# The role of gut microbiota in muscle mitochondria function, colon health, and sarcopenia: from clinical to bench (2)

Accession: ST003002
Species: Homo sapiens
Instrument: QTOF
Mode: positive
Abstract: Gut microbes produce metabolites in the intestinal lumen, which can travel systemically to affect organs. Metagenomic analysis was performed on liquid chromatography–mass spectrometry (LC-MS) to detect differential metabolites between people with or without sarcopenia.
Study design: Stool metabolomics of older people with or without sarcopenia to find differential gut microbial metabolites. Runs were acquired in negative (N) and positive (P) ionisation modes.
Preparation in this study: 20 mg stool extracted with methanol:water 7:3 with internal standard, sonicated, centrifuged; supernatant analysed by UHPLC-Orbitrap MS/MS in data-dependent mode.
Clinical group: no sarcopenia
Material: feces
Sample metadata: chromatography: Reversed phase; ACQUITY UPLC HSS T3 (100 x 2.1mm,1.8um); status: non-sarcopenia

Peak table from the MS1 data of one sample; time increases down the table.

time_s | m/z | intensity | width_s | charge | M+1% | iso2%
334 | 717.452 | 1.1e3 | 3 | - | - | -
334 | 718.244 | 9.7e2 | 3 | - | - | -
334 | 717.653 | 9.3e2 | 3 | - | - | -
334 | 718.845 | 8.3e2 | 3 | - | - | -
334 | 892.054 | 8.2e2 | 3 | 2 | 167 | -
334 | 719.835 | 7.8e2 | 2 | - | - | -
334 | 719.238 | 7.0e2 | 3 | - | - | -
334 | 395.290 | 6.7e2 | 6 | - | - | -
334 | 717.852 | 6.7e2 | 2 | - | - | -
334 | 897.787 | 6.5e2 | 3 | - | - | -
334 | 885.017 | 5.4e2 | 2 | - | - | -
334 | 717.251 | 5.3e2 | 2 | - | - | -
334 | 897.536 | 5.2e2 | 2 | 2 | 87 | -
334 | 710.239 | 4.9e2 | 2 | - | - | -
334 | 898.777 | 4.9e2 | 3 | 2 | 94 | -
334 | 908.543 | 4.6e2 | 2 | - | - | -
334 | 714.024 | 4.6e2 | 2 | - | - | -
334 | 729.232 | 3.9e2 | 2 | - | - | -
334 | 896.026 | 3.9e2 | 2 | - | - | -
334 | 714.224 | 3.9e2 | 2 | - | - | -
334 | 720.035 | 3.7e2 | 2 | - | - | -
334 | 726.857 | 3.6e2 | 2 | - | - | -
334 | 718.054 | 3.4e2 | 2 | - | - | -
335 | 727.249 | 1.4e3 | 3 | - | - | -
335 | 903.312 | 1.4e3 | 3 | 2 | 67 | -
335 | 904.302 | 1.3e3 | 3 | 2 | 164 | -
335 | 905.791 | 1.2e3 | 3 | 2 | 56 | -
335 | 719.636 | 1.0e3 | 3 | - | - | -
335 | 728.240 | 1.0e3 | 3 | - | - | -
335 | 728.439 | 9.8e2 | 3 | - | - | -
335 | 726.458 | 8.7e2 | 3 | - | - | -
335 | 726.258 | 8.5e2 | 3 | - | - | -
335 | 903.061 | 8.1e2 | 3 | 2 | 174 | -
335 | 727.049 | 7.7e2 | 3 | - | - | -
335 | 728.042 | 7.4e2 | 4 | - | - | -
335 | 726.659 | 7.1e2 | 2 | - | - | -
335 | 737.447 | 7.0e2 | 3 | - | - | -
335 | 731.432 | 6.3e2 | 2 | - | - | -
335 | 908.793 | 5.7e2 | 2 | - | - | -
335 | 726.056 | 4.9e2 | 2 | - | - | -
